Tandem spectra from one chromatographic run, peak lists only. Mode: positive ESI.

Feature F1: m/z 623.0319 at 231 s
558.0170	387
540.0071	999
477.9897	597
455.9877	369
415.9728	277
413.9770	334
393.9705	601
373.9651	125
353.9561	116
351.9604	224
333.9494	105
331.9537	371
309.9523	84
290.9268	136
289.9433	219
274.9329	93
269.9370	161
267.9404	75
248.9791	64
229.9224	65
186.9629	71
125.9914	133

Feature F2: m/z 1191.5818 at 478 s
1191.5824	999
399.2143	548
382.1855	55
155.0924	115

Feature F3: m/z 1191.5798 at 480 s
1191.5814	999
399.2132	513
382.1890	49
155.0923	117

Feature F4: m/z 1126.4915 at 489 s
185.1645	314
136.0753	999
86.0960	770
70.0647	47

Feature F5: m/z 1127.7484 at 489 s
215.1382	166
213.1591	318
185.1646	353
136.0752	999
86.0962	688

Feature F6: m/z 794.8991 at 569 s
793.3738	160
786.8872	233
779.3984	62
666.3079	52
501.2349	81
409.1618	261
407.2286	279
390.2021	404
362.2066	182
277.1180	999
249.1229	660
131.1175	166
86.0960	656

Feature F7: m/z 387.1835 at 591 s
175.0151	235
105.0694	999
79.0542	31

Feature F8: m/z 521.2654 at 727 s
479.1860	113
184.0730	999
120.9663	57
86.0957	38

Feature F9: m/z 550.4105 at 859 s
550.4076	700
236.1490	999
184.0731	233
104.1064	106
86.0962	25

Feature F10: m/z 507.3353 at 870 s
184.0731	371
124.9995	110
104.1067	999
86.0962	114

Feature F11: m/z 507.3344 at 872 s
184.0732	384
124.9996	112
104.1068	999
86.0960	110

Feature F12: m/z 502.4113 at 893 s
502.4097	447
361.2743	168
236.1496	999
104.1070	43

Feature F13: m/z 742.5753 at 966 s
742.5712	196
184.0729	999
104.1065	138

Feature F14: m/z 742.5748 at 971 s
742.5716	190
184.0730	999
104.1071	123

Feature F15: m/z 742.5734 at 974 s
742.5726	202
184.0730	999
104.1067	101

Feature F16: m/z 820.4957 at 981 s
820.4945	493
802.4840	157
635.4888	86
617.4769	190
277.1798	999
249.1854	228
184.0734	886
86.0960	32

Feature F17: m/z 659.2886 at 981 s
659.2861	688
184.0732	999
86.0965	52

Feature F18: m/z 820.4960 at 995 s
820.4953	439
802.4846	150
635.4865	106
617.4763	142
351.2172	62
341.3057	133
277.1797	999
249.1845	267
231.1742	130
203.1780	59
184.0733	454
147.1164	22
137.0593	318
111.0435	60

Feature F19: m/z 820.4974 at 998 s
820.4963	385
802.4843	153
635.4872	100
617.4771	151
351.2162	64
277.1800	999
249.1853	242
231.1747	130
184.0734	559
137.0592	313
111.0439	44
95.0851	32
81.0691	23

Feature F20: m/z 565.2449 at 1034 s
565.2429	999
521.2520	109
503.2437	154
452.2222	52
420.2299	60

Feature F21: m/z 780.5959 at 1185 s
780.5942	259
762.5872	199
524.3577	89
236.1491	74
196.0729	466
184.0728	999
98.0956	59

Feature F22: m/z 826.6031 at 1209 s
826.6008	335
824.5779	87
184.0729	999
132.1014	89
104.1064	224

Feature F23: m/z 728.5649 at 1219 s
728.5666	999
132.1017	246
104.1066	833
85.0277	35

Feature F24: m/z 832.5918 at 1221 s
832.5912	999
786.5462	47
666.4554	77
626.4257	76
472.3646	51
348.1648	83
276.1428	61
184.0730	339
176.0930	31
132.1012	397
104.1065	620

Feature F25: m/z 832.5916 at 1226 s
832.5903	999
666.4578	73
626.4260	115
472.3632	43
348.1649	79
184.0725	370
104.1065	480

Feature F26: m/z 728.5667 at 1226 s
728.5641	896
726.5621	66
132.1014	318
104.1065	999
85.0276	34

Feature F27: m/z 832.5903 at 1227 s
832.5901	999
706.4903	41
666.4561	70
626.4251	123
348.1668	69
290.1590	61
184.0728	347
132.1013	429
104.1065	582

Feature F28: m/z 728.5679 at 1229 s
728.5652	863
726.4587	119
132.1015	296
104.1066	999
85.0277	55

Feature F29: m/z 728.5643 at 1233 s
728.5642	811
726.4555	145
132.1013	324
104.1065	999
85.0283	43

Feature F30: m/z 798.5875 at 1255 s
798.5871	709
795.6070	48
184.0731	999
132.1016	216
104.1066	659

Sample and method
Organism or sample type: Orbicella faveolata
Mass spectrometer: impact II
Preparation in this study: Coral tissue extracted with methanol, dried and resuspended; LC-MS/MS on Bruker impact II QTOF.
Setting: Sand
Material: coral tissue extract
Health: healthy (SCTLD absent)
Time: Fall
Dataset: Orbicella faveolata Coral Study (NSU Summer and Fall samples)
